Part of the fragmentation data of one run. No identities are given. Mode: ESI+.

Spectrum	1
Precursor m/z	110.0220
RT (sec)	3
ProductMz  abundance
55.9340  342
57.9348  87
72.9362  281
81.9377  116
86.0069  90
87.0036  806
88.0027  103
88.0234  68
90.9469  254
94.0113  76
96.0090  999
97.0097  120
99.9470  508
103.0156  88
105.0131  119
106.0142  148
106.9601  74
110.0208  471
$$$$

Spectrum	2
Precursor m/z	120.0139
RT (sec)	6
ProductMz  abundance
59.0735  132
60.9728  167
78.9856  440
81.0578  66
88.9925  55
89.9645  40
90.9462  42
96.9951  999
97.0093  152
103.9450  66
111.0390  77
112.9779  75
113.9615  75
114.9809  77
115.0058  200
117.9569  42
118.0645  70
120.0108  222
$$$$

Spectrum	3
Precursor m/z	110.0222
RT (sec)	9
ProductMz  abundance
53.9381  92
55.9344  407
57.9342  120
67.9343  131
72.9370  307
81.9372  145
87.0031  879
88.0033  127
90.9474  300
95.0118  83
96.0092  999
97.0104  152
99.0125  172
99.9480  524
100.9407  84
105.0155  95
106.0162  143
110.0191  638
$$$$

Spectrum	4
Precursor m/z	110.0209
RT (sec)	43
ProductMz  abundance
55.9348  321
57.9338  129
72.9371  268
81.9367  212
87.0039  920
88.0033  111
90.9471  231
95.0094  92
96.0090  999
97.0085  258
98.0077  103
99.0126  100
99.9481  568
103.0169  100
105.0142  270
106.0150  103
106.9633  64
110.0187  370
$$$$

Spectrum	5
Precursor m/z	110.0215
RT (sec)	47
ProductMz  abundance
55.9342  604
57.9340  364
72.9371  471
77.9974  118
86.0050  146
87.0041  999
90.9475  624
94.0122  111
95.0089  153
96.0086  711
97.0083  247
97.9508  139
98.0118  107
99.9485  685
100.9432  90
105.0145  143
106.0163  182
110.0195  619
$$$$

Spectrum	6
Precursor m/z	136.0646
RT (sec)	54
ProductMz  abundance
55.0291  23
65.0128  90
67.0284  23
77.0128  13
92.0243  71
94.0400  55
109.0504  27
119.0350  549
120.0408  42
136.0614  999
$$$$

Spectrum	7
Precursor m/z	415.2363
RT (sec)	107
ProductMz  abundance
70.0651  29
72.0807  25
100.0755  24
120.0803  58
124.1108  21
154.0738  29
169.1322  47
191.1185  25
197.1282  722
198.1315  63
219.1105  999
220.1138  108
221.1165  24
237.1211  270
260.1378  174
261.1413  24
$$$$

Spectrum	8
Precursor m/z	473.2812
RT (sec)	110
ProductMz  abundance
86.0961  30
107.0487  49
124.1107  33
136.0758  129
141.1372  25
154.0735  23
169.1330  79
171.1132  39
197.1284  999
198.1315  70
204.1397  24
214.0462  28
249.1583  20
277.1548  339
278.1579  51
$$$$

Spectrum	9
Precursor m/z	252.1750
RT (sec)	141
ProductMz  abundance
70.0649  134
72.0439  34
98.0609  47
105.0442  28
114.0923  44
146.9984  24
154.0725  49
162.0526  21
183.1515  74
211.1441  999
212.1496  180
237.0934  22
$$$$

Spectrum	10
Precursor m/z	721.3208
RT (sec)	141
ProductMz  abundance
301.0409  179
319.0505  899
320.0508  119
321.0479  289
336.0643  84
337.0591  280
338.0635  58
339.0590  59
342.0674  209
510.1812  77
511.1754  999
512.1786  415
513.1749  376
514.1760  91
528.1857  60
552.2040  191
553.2034  101
554.2083  77
$$$$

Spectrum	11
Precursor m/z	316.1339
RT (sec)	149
ProductMz  abundance
70.0647  81
125.0709  420
132.0436  75
140.0498  82
153.0661  110
167.0601  354
169.0757  101
174.0545  106
185.0706  229
193.0759  160
195.0762  803
196.0797  66
211.0867  232
235.0869  70
239.0829  107
283.1073  999
284.1104  228
298.1187  84
$$$$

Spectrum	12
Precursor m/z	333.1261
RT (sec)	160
ProductMz  abundance
123.0563  836
125.0708  353
130.0664  205
131.0699  187
132.0443  272
136.0607  220
146.0598  999
158.0617  465
174.0541  193
195.0758  305
204.1291  190
262.0776  211
268.1392  220
291.1539  190
304.1128  163
331.1326  220
331.1773  175
333.1212  214
$$$$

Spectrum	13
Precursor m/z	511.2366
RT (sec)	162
ProductMz  abundance
70.0648  36
120.0807  96
136.0619  46
143.0716  55
154.0763  34
211.1440  117
245.1286  608
246.1298  74
265.1058  45
267.1105  999
268.1148  96
269.1214  33
299.1247  54
300.1320  44
302.1484  45
308.1362  63
317.1298  135
509.2496  114
$$$$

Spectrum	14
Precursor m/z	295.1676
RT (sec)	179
ProductMz  abundance
71.0847  465
104.0546  246
120.0455  351
120.0817  392
123.0514  210
138.0897  233
139.0883  183
148.0755  228
155.0467  315
158.0596  201
158.0809  192
178.0510  315
181.0130  301
182.0789  999
193.0948  296
213.1627  301
241.0483  338
245.1305  223
$$$$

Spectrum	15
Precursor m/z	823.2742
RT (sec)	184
ProductMz  abundance
317.0585  54
333.0296  43
334.0277  28
335.0245  999
336.0277  200
337.0226  255
338.0252  41
352.0405  34
354.0362  21
376.0511  177
377.0527  50
378.0477  33
578.1510  46
579.1458  365
580.1489  178
581.1434  162
582.1466  40
620.1711  29
$$$$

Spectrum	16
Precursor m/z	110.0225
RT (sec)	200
ProductMz  abundance
55.9339  553
57.9347  98
66.0399  80
72.9373  135
87.0042  999
90.9477  320
95.0104  286
96.0094  796
97.0079  167
98.0149  295
99.9475  711
100.9418  101
101.0182  135
101.9481  89
105.0147  98
106.0131  91
108.0759  91
110.0199  405
$$$$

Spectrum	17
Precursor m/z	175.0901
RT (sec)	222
ProductMz  abundance
60.9861  485
62.9842  485
77.0375  614
91.0550  528
95.0560  500
97.0071  956
97.0259  571
105.0274  500
105.0462  999
118.0523  514
131.0623  928
132.0450  528
133.9277  585
146.0748  742
148.0738  500
156.0686  500
156.9720  557
162.9672  571
$$$$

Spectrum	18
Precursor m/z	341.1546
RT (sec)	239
ProductMz  abundance
91.0532  82
103.0556  83
105.0337  111
120.0805  999
121.0843  45
144.0817  51
145.0273  67
148.0777  105
149.0565  57
163.0739  74
166.0863  362
167.0830  48
169.0757  47
177.0550  85
209.1237  51
229.1194  53
308.1963  60
339.1729  52
$$$$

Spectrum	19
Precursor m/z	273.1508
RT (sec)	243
ProductMz  abundance
79.0557  493
80.0640  455
85.0400  455
103.0557  582
115.0541  455
116.0627  506
130.0664  999
138.0061  480
144.0817  493
167.0610  569
168.0806  633
170.0961  759
189.0566  569
195.0951  493
216.0987  860
220.0732  468
230.0251  468
257.1036  633
$$$$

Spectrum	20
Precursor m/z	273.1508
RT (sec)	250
ProductMz  abundance
86.0956  523
93.0712  440
95.0865  559
107.0865  464
112.0759  607
115.0545  999
118.0649  725
130.0678  631
131.0670  809
143.0728  916
154.0666  595
164.1403  452
172.1216  452
198.0031  595
198.0878  452
228.1088  523
248.1064  607
271.1707  500
$$$$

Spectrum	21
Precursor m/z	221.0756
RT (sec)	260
ProductMz  abundance
91.0533  535
95.0498  417
107.0502  677
115.0529  488
120.0701  582
128.0504  763
133.0762  677
135.0884  543
139.0544  834
140.0477  936
160.0786  598
165.0575  660
167.0604  715
168.0668  527
174.9873  999
175.1231  472
185.0707  574
193.0750  731
$$$$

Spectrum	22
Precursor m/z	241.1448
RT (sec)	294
ProductMz  abundance
90.9468  77
115.0547  319
140.0497  884
141.0550  119
154.0680  72
166.0497  79
167.0607  572
168.0689  69
169.0755  432
170.0785  66
182.0987  66
185.0712  346
205.0721  62
206.0829  157
211.0854  999
212.0874  215
221.0712  79
223.0859  636
$$$$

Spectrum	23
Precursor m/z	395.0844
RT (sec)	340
ProductMz  abundance
81.0351  162
107.0488  374
129.0243  162
174.0589  243
181.0500  231
185.0069  193
193.0600  347
197.1300  316
229.0164  999
236.0779  166
248.8480  177
273.0822  174
307.0633  602
308.0706  216
325.0699  393
353.0711  679
357.0631  197
393.2249  166
$$$$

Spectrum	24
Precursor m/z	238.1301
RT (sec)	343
ProductMz  abundance
91.0556  617
100.0243  764
105.0316  558
121.0654  999
123.0801  602
138.0406  617
149.0597  558
155.9775  617
164.0485  573
164.9828  544
178.0685  720
179.0555  558
180.0846  602
190.0683  661
204.0804  852
208.0418  544
214.9218  544
220.9477  558
$$$$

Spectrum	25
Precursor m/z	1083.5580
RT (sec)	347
ProductMz  abundance
312.1573  30
337.2261  39
353.2300  30
365.2202  66
577.2932  58
578.2943  60
609.3456  92
610.3472  39
676.3636  48
693.3792  44
719.3427  64
772.4078  31
821.4268  36
839.4312  49
840.4372  44
1055.5458  34
1056.5609  54
1083.5521  999
$$$$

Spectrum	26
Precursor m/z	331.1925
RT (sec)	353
ProductMz  abundance
84.0895  59
86.0949  64
95.0844  79
105.0723  62
120.0815  99
136.0788  62
147.1133  124
161.1293  76
167.0739  73
172.0757  77
181.9891  59
269.1856  164
270.1207  59
298.0894  133
300.0857  79
315.1088  115
329.2251  61
331.1878  999
$$$$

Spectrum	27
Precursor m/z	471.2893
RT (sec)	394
ProductMz  abundance
81.0687  97
95.0848  48
109.1007  38
145.0663  35
173.0599  185
175.0766  54
188.0713  41
190.0499  37
192.0679  35
216.0662  280
217.0689  40
218.0794  47
284.1314  33
300.1232  35
408.2498  76
436.2451  59
453.2729  999
454.2762  297
$$$$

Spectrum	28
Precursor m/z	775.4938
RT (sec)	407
ProductMz  abundance
123.1166  20
137.1319  52
178.0496  679
179.0538  69
191.1791  22
204.0653  30
218.0810  24
232.0966  30
234.1121  175
235.1157  25
246.1118  50
302.1742  37
370.2375  999
371.2403  273
372.2426  44
388.2477  270
389.2509  83
$$$$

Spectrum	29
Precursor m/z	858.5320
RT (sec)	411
ProductMz  abundance
137.1316  58
178.0493  784
179.0520  55
232.0967  50
234.1123  199
235.1149  52
246.1112  46
302.1725  47
370.2368  999
371.2408  265
388.2467  331
389.2494  82
390.2534  37
453.2740  364
454.2762  156
471.2847  146
472.2876  49
858.5206  68
$$$$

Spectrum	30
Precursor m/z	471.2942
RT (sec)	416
ProductMz  abundance
69.0695  44
95.0854  54
122.0227  43
150.0528  43
161.0579  43
178.0493  999
179.0532  100
189.0902  53
190.0499  51
204.0676  49
216.0645  80
234.1123  146
302.1749  50
370.2362  659
371.2421  145
391.2334  192
408.2527  43
453.2737  82
$$$$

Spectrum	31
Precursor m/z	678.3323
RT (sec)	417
ProductMz  abundance
178.0487  170
183.1507  461
211.1431  390
258.0489  641
259.0537  169
325.1318  810
326.1317  158
326.2070  999
327.2109  357
353.1249  560
354.1275  167
370.2359  393
408.2127  216
410.2320  175
450.1743  293
563.2582  437
564.2626  264
678.3251  528
$$$$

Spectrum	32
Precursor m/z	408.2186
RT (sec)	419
ProductMz  abundance
57.0342  34
95.0797  21
115.0371  22
120.0804  28
123.0658  21
124.0372  21
137.0145  22
157.1178  33
161.0589  25
167.0630  27
241.0519  21
241.0742  22
266.1302  30
283.0945  21
357.0641  22
395.2760  21
406.2187  29
408.2139  999
$$$$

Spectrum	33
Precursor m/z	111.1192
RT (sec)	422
ProductMz  abundance
55.0524  122
55.9344  486
72.9375  384
87.0041  999
88.0017  75
88.0255  139
90.9482  787
93.9566  80
96.0084  880
97.0081  194
97.9534  104
99.0112  133
99.9485  771
100.9486  75
103.0184  130
106.0156  93
107.9506  108
108.9571  502
$$$$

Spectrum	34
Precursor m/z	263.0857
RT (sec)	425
ProductMz  abundance
79.0550  760
91.0548  579
105.0470  749
111.1174  443
117.0631  602
120.0789  999
132.0461  613
147.1182  635
165.0731  602
167.9756  443
179.0699  545
185.0284  454
190.0724  772
205.0765  488
206.0847  556
207.0225  454
224.1340  511
235.0842  829
$$$$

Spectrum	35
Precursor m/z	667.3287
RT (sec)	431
ProductMz  abundance
104.1065  37
184.0725  40
204.9655  34
264.1124  846
265.1159  113
291.9326  41
292.1081  999
293.1086  221
305.1484  33
309.1431  33
334.2051  58
335.2161  39
352.2103  61
357.1404  50
629.3856  37
638.3077  47
665.4065  44
667.3314  89
$$$$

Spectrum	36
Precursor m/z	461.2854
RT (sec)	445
ProductMz  abundance
81.0688  26
111.0425  15
135.0836  18
169.0753  337
170.0770  30
193.0768  15
221.1075  193
223.0641  15
263.1577  16
265.0954  120
266.0961  18
293.1259  19
347.1831  16
384.2481  22
387.2021  17
443.2729  31
459.2658  71
461.2787  999
$$$$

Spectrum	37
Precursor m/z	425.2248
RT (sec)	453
ProductMz  abundance
81.0693  100
109.0987  102
167.0590  221
176.0359  103
185.0712  999
187.1475  66
195.0542  71
206.0778  65
213.0680  190
248.1171  173
266.1297  754
267.1267  63
280.1432  383
294.1219  638
295.1314  113
308.1375  85
344.1920  77
425.2199  139
$$$$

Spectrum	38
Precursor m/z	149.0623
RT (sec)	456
ProductMz  abundance
60.9588  55
67.9393  55
72.9383  48
95.0489  119
95.0859  54
98.9695  45
103.9546  54
105.0335  999
106.0362  97
109.0952  42
114.0880  64
116.9669  58
121.0271  66
127.9884  63
130.9687  51
140.9512  61
143.9809  45
149.0611  286
$$$$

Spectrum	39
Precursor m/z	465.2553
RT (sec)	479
ProductMz  abundance
89.0596  21
131.9833  21
198.9637  25
239.0477  27
243.0820  24
337.2438  23
360.2033  27
372.2873  22
385.2910  999
386.2968  161
387.3017  36
417.1294  31
423.1971  31
435.1468  28
440.1563  37
458.1623  66
459.1679  26
463.2870  94
$$$$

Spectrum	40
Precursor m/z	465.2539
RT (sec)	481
ProductMz  abundance
185.0070  31
228.0498  31
309.0177  33
383.2458  34
385.2920  999
386.2948  116
387.2974  39
422.1477  29
435.1451  45
437.1893  30
440.1603  142
441.1563  79
442.1508  36
458.1653  113
459.1654  64
460.1570  39
463.1678  33
463.2976  41
$$$$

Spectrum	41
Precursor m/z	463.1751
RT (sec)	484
ProductMz  abundance
91.0538  93
121.1021  108
169.0740  226
178.9783  143
194.9926  90
215.0496  98
241.0693  93
385.2938  692
435.1464  170
440.1563  830
441.1516  278
442.1580  133
458.1653  999
459.1685  268
460.1703  98
461.1767  100
461.2851  135
463.1701  201
$$$$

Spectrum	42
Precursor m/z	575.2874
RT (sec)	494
ProductMz  abundance
89.0575  80
133.0853  210
178.0506  121
233.1502  115
257.2485  129
283.1685  80
301.2776  92
327.2068  116
337.2310  88
339.2444  82
455.3277  113
456.3439  92
495.3263  118
495.3889  339
496.3889  95
539.3311  102
541.3339  82
575.2831  999
$$$$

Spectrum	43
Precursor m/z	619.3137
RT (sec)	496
ProductMz  abundance
158.0654  24
185.0771  18
263.1117  14
289.1876  14
309.1246  21
375.2454  17
380.1365  17
389.1935  18
422.1360  19
495.3217  18
499.3605  115
500.3578  43
501.3625  23
539.4109  17
540.3650  15
548.6191  15
549.2402  17
619.3072  999
$$$$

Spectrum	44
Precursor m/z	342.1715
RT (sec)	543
ProductMz  abundance
105.0341  86
105.0689  22
163.0755  118
245.0786  34
301.1404  999
302.1436  100
303.1489  49
$$$$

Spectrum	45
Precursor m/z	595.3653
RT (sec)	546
ProductMz  abundance
109.1025  165
125.0957  79
149.0228  142
157.0846  90
212.0738  120
279.1593  120
293.2119  145
297.1018  264
301.1406  854
315.1092  91
315.1524  79
317.1179  305
317.2086  999
318.0891  79
318.2165  106
319.2219  185
579.3489  93
593.3297  617
$$$$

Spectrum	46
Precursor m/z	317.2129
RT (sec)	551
ProductMz  abundance
75.9423  566
81.0721  683
91.0522  999
98.1110  632
102.0967  566
109.1004  566
153.1624  599
199.1453  599
207.0927  649
220.8772  583
228.0098  616
253.0845  599
253.2557  583
258.1276  716
271.0663  583
274.9039  783
295.8914  749
300.0774  599
$$$$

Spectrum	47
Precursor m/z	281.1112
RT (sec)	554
ProductMz  abundance
57.0706  22
65.0377  54
83.0863  21
105.0451  22
121.0293  133
122.0463  22
137.1306  21
149.0231  999
150.0260  219
151.0276  47
167.0299  48
226.0772  32
252.0789  59
253.0883  131
254.0949  164
255.1040  32
279.0912  65
281.1072  639
$$$$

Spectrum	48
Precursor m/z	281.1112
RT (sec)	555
ProductMz  abundance
57.0692  38
67.0554  63
81.0707  40
83.0857  48
93.0692  42
95.0855  41
121.0281  128
123.1151  42
149.0223  999
150.0264  183
173.0014  46
226.0766  81
252.0809  79
253.0894  301
254.0968  472
255.0993  80
266.0862  44
279.0915  123
$$$$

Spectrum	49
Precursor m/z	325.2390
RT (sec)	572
ProductMz  abundance
57.0703  478
67.0552  467
70.0361  404
70.0654  425
81.0685  734
83.0868  457
91.0549  414
97.0630  383
98.9849  404
119.0918  383
133.0980  999
143.0852  383
153.1330  446
155.1045  436
169.0887  574
170.0980  393
182.0936  478
284.2971  670
$$$$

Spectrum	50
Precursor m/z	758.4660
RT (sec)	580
ProductMz  abundance
163.0371  50
184.0739  31
353.2107  46
371.2219  999
372.2245  242
373.2284  34
425.2132  219
426.2197  48
$$$$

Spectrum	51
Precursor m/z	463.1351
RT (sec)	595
ProductMz  abundance
91.0568  113
167.0540  115
207.0314  108
223.0638  999
224.0645  280
225.0427  982
226.0425  164
266.9978  172
281.0504  170
283.0301  179
297.0840  193
298.0826  94
299.0606  833
300.0608  220
301.0599  145
355.0685  228
356.0699  122
371.1018  109
$$$$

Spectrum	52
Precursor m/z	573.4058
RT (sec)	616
ProductMz  abundance
71.0848  490
89.0605  394
97.1035  585
98.1039  428
121.0319  415
129.0528  408
133.0858  883
175.0942  394
177.1140  632
209.1152  394
227.2000  523
228.2036  809
291.2337  537
427.3054  503
447.2598  421
448.2557  415
571.4247  449
573.4036  999
$$$$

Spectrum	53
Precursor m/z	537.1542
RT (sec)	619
ProductMz  abundance
73.0467  221
91.0575  298
114.0738  140
167.0554  135
223.0633  973
225.0424  544
267.0000  122
281.0488  143
285.0094  396
286.0089  162
297.0826  200
299.0633  652
355.0700  960
356.0704  245
357.0672  198
371.1001  999
372.1031  309
373.1000  147
$$$$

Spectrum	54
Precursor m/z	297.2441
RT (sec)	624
ProductMz  abundance
60.0791  683
71.0853  806
97.1015  683
105.0678  999
107.0837  911
119.0832  648
122.0020  701
130.0802  613
151.1116  999
178.9983  613
217.0462  683
243.1410  736
247.0054  981
257.2440  648
267.9982  841
268.0999  701
269.1050  718
283.0298  666
$$$$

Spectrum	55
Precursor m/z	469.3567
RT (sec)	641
ProductMz  abundance
81.0689  388
83.0834  553
85.0654  661
89.0628  405
102.0917  859
109.1036  595
135.1147  355
151.0368  388
170.9407  405
239.0942  479
275.1696  999
283.1746  372
310.3059  454
311.2941  999
313.2691  619
368.3536  396
405.1992  396
467.3213  471
$$$$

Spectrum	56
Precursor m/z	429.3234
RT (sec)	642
ProductMz  abundance
57.0692  11
69.0687  16
109.0995  11
197.1346  12
409.3063  10
427.3025  457
429.3173  999
$$$$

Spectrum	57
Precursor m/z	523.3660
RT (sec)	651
ProductMz  abundance
167.0547  28
207.0303  92
223.0627  469
224.0634  132
225.0427  467
226.0427  116
227.0392  101
264.0913  37
266.0701  29
281.0492  82
282.0522  45
297.0854  25
299.0617  351
300.0620  140
301.0590  74
504.1062  30
521.3425  48
523.3588  999
$$$$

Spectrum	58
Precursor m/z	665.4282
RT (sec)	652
ProductMz  abundance
95.0860  30
97.1011  18
109.0993  29
125.0961  30
157.1043  22
197.0765  28
212.0987  20
409.1832  43
423.3620  25
429.2273  18
455.3366  22
456.3404  22
477.3235  25
491.3286  40
505.3539  30
663.4116  45
663.4619  447
665.4210  999
$$$$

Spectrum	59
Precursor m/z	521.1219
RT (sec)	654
ProductMz  abundance
167.0536  71
207.0318  151
223.0627  965
224.0636  195
225.0422  999
226.0424  140
227.0204  52
227.0400  123
266.0683  34
281.0508  197
282.0493  38
283.0289  82
297.0820  75
299.0611  949
300.0616  221
301.0603  86
302.0610  32
503.1068  75
$$$$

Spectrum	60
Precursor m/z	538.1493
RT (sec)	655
ProductMz  abundance
91.0563  72
207.0320  155
223.0626  999
224.0633  215
225.0415  758
226.0434  102
227.0277  73
227.0336  81
266.0695  102
281.0487  109
282.0533  78
297.0821  237
299.0616  716
300.0610  243
301.0585  97
344.9772  78
503.1043  67
521.1198  67
$$$$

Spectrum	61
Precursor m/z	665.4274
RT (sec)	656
ProductMz  abundance
59.0487  68
95.0850  44
97.1022  35
197.1284  35
227.1272  35
280.2689  29
364.1967  39
461.3174  30
477.3686  31
483.3615  31
591.3788  53
631.3809  34
645.4457  32
647.4597  34
662.9307  51
663.4089  96
663.4620  999
665.4211  591
$$$$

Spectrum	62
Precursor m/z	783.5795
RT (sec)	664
ProductMz  abundance
301.1409  37
353.2104  25
393.2963  999
394.3000  247
395.3037  34
413.2654  455
414.2703  151
415.2676  20
434.3222  29
454.2905  35
455.2972  21
$$$$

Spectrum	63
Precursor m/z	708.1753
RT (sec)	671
ProductMz  abundance
167.0547  73
223.0615  85
225.0566  51
297.0807  60
301.0620  49
358.0687  55
372.1008  53
373.0977  180
374.0972  84
431.0855  52
432.0835  47
447.1171  63
448.1179  63
705.4642  49
705.5203  59
706.4575  54
706.5115  67
708.1681  999
$$$$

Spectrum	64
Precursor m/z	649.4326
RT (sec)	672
ProductMz  abundance
100.0765  20
101.0584  22
109.0999  32
117.0896  19
123.0783  20
129.9845  18
157.1232  21
167.0664  25
227.1254  19
314.2779  16
378.3220  20
383.2169  16
393.1820  26
489.3543  23
646.4485  19
647.4554  43
647.5476  19
649.4257  999
$$$$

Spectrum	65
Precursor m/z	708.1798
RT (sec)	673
ProductMz  abundance
91.0576  534
211.0941  661
223.0648  920
224.0658  592
300.0603  514
356.0745  411
357.0648  725
372.1019  789
373.0952  999
431.0908  446
446.1229  416
447.1105  837
448.1113  877
671.4017  646
705.4572  803
705.5156  940
706.4708  769
706.5136  710
$$$$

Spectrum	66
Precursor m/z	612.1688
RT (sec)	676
ProductMz  abundance
167.0565  63
207.0314  81
223.0630  530
224.0627  106
225.0427  468
226.0431  101
281.0499  126
285.0101  121
297.0824  744
298.0833  198
299.0627  999
300.0619  236
301.0608  122
355.0685  553
356.0713  144
357.0707  111
371.1009  252
373.0810  153
$$$$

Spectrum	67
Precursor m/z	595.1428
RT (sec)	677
ProductMz  abundance
91.0568  57
207.0321  58
223.0636  338
224.0622  80
225.0422  278
281.0506  210
283.0300  70
285.0091  123
297.0816  427
298.0837  117
299.0611  999
300.0637  247
301.0589  113
355.0689  454
356.0701  105
357.0662  88
371.1013  73
373.0849  63
$$$$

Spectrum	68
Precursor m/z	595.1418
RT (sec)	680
ProductMz  abundance
91.0564  110
207.0316  53
223.0634  357
225.0425  425
226.0428  87
227.0398  60
281.0512  179
283.0298  77
285.0104  184
297.0824  636
298.0820  131
299.0618  999
300.0625  291
301.0599  185
355.0689  468
356.0687  178
357.0646  147
371.1003  85
$$$$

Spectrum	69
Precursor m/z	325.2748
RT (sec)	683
ProductMz  abundance
60.0794  57
97.0770  79
98.9836  69
116.9929  59
130.9809  56
148.0076  63
153.1290  63
177.1661  85
192.0900  59
205.2002  88
259.8623  61
284.2888  56
285.2848  81
303.0081  69
303.3007  57
310.3088  95
323.2375  107
325.2733  999
$$$$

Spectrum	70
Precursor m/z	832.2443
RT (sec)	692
ProductMz  abundance
73.0465  61
149.0434  102
167.0554  183
221.0854  95
225.0430  143
239.0954  393
281.0512  80
285.0093  176
299.0612  481
300.0627  116
355.0689  642
356.0684  165
357.0689  107
359.0272  135
415.0327  72
503.1108  68
577.1232  61
832.2379  999
$$$$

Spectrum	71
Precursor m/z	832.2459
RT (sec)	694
ProductMz  abundance
149.0435  127
167.0553  219
221.0839  90
225.0424  139
239.0945  402
240.0948  72
281.0500  98
285.0097  153
299.0619  484
300.0611  134
355.0693  629
356.0692  305
357.0676  98
359.0279  180
415.0366  107
429.0882  88
503.1048  71
832.2390  999
$$$$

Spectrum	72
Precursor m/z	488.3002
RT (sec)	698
ProductMz  abundance
45.0348  33
62.9829  87
67.0539  33
85.9980  94
129.9870  999
130.9883  62
147.9953  87
171.0175  46
182.9491  135
313.2661  42
381.2978  115
382.3026  34
411.3250  75
412.3221  36
449.2042  62
449.2980  36
485.3552  52
486.3622  82
$$$$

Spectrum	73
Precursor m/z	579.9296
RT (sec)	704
ProductMz  abundance
59.0491  639
81.0298  176
115.1113  738
117.0899  213
173.1545  658
175.1310  138
185.1350  330
214.1543  999
231.1935  363
233.1713  243
243.1751  398
272.1982  416
272.6948  176
289.2356  153
301.2172  358
330.2382  160
577.4053  209
579.9249  412
$$$$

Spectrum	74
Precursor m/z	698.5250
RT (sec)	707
ProductMz  abundance
67.0552  46
81.0716  25
83.0848  36
95.0855  32
109.1010  442
110.1055  21
119.0850  23
137.0957  32
155.1060  155
173.1165  162
239.2381  29
383.2422  999
384.2465  347
385.2469  33
467.3724  724
468.3767  231
469.3783  35
696.9936  31
$$$$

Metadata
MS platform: Xevo G2 Q-Tof
This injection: run type: medium control
Project: Stachybotrys at
Accession: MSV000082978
